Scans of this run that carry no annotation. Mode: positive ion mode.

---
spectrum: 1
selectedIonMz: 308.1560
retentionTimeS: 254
productMz: [81.0729, 95.0275, 109.0262, 121.0241, 125.0209, 125.0273, 126.1262, 135.0469, 141.0519, 149.0682, 167.0700, 168.0732, 177.0469, 191.0698, 191.0796, 193.0904, 209.0803, 209.9584]
abundance: [6, 8, 6, 7, 9, 20, 30, 21, 6, 15, 86, 13, 10, 7, 7, 6, 100, 6]

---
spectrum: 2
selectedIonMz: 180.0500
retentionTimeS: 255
productMz: [57.9414, 91.0578, 93.0649, 95.0807, 102.0476, 106.0626, 121.0486, 121.0651, 127.0543, 139.0726, 140.0568, 151.0557, 151.0665, 152.0639, 152.0716, 153.0671, 163.0875, 178.0653]
abundance: [10, 8, 5, 7, 10, 7, 9, 5, 6, 5, 23, 12, 7, 100, 32, 71, 12, 32]

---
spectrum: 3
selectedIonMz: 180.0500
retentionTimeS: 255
productMz: [77.0394, 92.0584, 94.0419, 97.9704, 98.9853, 116.0144, 118.0530, 123.1001, 134.0220, 151.0426, 151.0541, 152.0636, 153.0646, 153.0791, 165.0786, 166.0803, 178.0620, 178.0699]
abundance: [4, 6, 4, 7, 4, 4, 4, 5, 4, 10, 11, 100, 6, 12, 11, 5, 6, 7]

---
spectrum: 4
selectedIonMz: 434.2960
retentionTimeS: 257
productMz: [112.1128, 113.1150, 171.0677, 201.0901, 201.1240, 259.1271, 268.9678, 277.7372, 288.2173, 305.2121, 306.1790, 309.1905, 329.2076, 350.1690, 400.2631, 416.3155, 417.1856, 434.3021]
abundance: [100, 11, 3, 4, 4, 3, 6, 3, 3, 6, 3, 4, 5, 4, 5, 5, 4, 10]

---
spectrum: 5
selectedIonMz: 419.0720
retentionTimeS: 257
productMz: [105.0331, 120.0536, 136.0377, 162.0638, 167.9962, 177.0515, 194.0947, 205.0485, 249.0750, 250.0819, 281.0759, 282.0997, 291.0106, 297.0824, 312.1019, 361.1623, 361.1886, 362.2197]
abundance: [60, 63, 79, 58, 89, 58, 61, 73, 87, 100, 73, 62, 62, 60, 64, 58, 83, 67]

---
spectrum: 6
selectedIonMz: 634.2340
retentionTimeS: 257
productMz: [178.1174, 214.1392, 245.1604, 323.0416, 323.0643, 325.0680, 341.0654, 343.0897, 353.0652, 353.0788, 373.0968, 385.0818, 385.0954, 403.1027, 404.1026, 528.0475, 570.2195, 616.2333]
abundance: [20, 27, 16, 23, 51, 23, 16, 17, 28, 20, 22, 16, 54, 100, 17, 17, 17, 36]

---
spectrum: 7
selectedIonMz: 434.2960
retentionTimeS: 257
productMz: [88.0271, 112.1116, 112.1186, 113.1128, 127.0423, 139.0440, 163.0448, 225.0995, 240.0482, 271.1479, 273.0800, 287.2077, 305.2168, 329.1884, 357.0267, 372.2879, 416.2084, 416.3130]
abundance: [11, 100, 29, 4, 4, 5, 15, 8, 5, 4, 5, 6, 5, 12, 7, 8, 6, 12]

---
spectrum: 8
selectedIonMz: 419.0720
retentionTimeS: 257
productMz: [105.0305, 105.0373, 123.0457, 131.0748, 136.0420, 154.0478, 200.0720, 207.0705, 224.0938, 240.0729, 253.7622, 255.0656, 282.0335, 287.0808, 296.0596, 333.1997, 361.0905, 361.1888]
abundance: [43, 100, 73, 44, 79, 57, 40, 43, 31, 81, 33, 32, 35, 31, 41, 45, 47, 61]

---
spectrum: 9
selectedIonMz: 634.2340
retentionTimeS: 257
productMz: [201.0603, 214.1472, 307.0569, 313.0708, 323.0614, 325.0680, 341.0938, 343.0829, 344.0843, 353.0665, 385.0978, 386.0991, 403.0964, 403.1163, 404.1085, 437.9782, 598.2361, 616.2487]
abundance: [29, 25, 20, 38, 100, 29, 27, 30, 24, 29, 87, 39, 80, 84, 71, 20, 22, 29]

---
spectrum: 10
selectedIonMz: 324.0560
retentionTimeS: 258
productMz: [95.0559, 213.9432, 236.0733, 250.0832, 250.0914, 251.0912, 260.0759, 264.0670, 265.0758, 278.0808, 279.0844, 279.0942, 281.0776, 288.0754, 294.1499, 306.0766, 307.0766, 307.0905]
abundance: [2, 2, 8, 5, 11, 2, 3, 24, 5, 23, 3, 3, 2, 2, 2, 100, 6, 5]

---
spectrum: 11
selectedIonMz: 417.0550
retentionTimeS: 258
productMz: [129.0181, 171.0269, 189.0695, 201.0549, 201.0655, 227.0320, 227.0423, 228.0419, 243.0746, 267.0610, 281.0777, 284.0620, 293.0484, 294.0497, 305.0599, 309.0779, 311.0523, 311.0679]
abundance: [26, 12, 11, 100, 35, 47, 11, 20, 16, 25, 10, 11, 53, 10, 14, 40, 32, 16]

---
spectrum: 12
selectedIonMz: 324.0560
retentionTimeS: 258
productMz: [103.0612, 109.1030, 171.0540, 197.0848, 204.0652, 233.0923, 236.0719, 250.0311, 250.0794, 260.0746, 264.0655, 265.0764, 278.0767, 278.0887, 306.0764, 306.1220, 307.0804, 309.2015]
abundance: [3, 2, 6, 2, 3, 3, 7, 4, 7, 3, 30, 2, 17, 14, 100, 2, 14, 2]

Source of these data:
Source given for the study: cover crops
Preparation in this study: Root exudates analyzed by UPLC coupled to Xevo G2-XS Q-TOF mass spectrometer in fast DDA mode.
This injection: material: root exudate
Dataset: CoverCrop RootExudates LCMS/MS DDA
Repository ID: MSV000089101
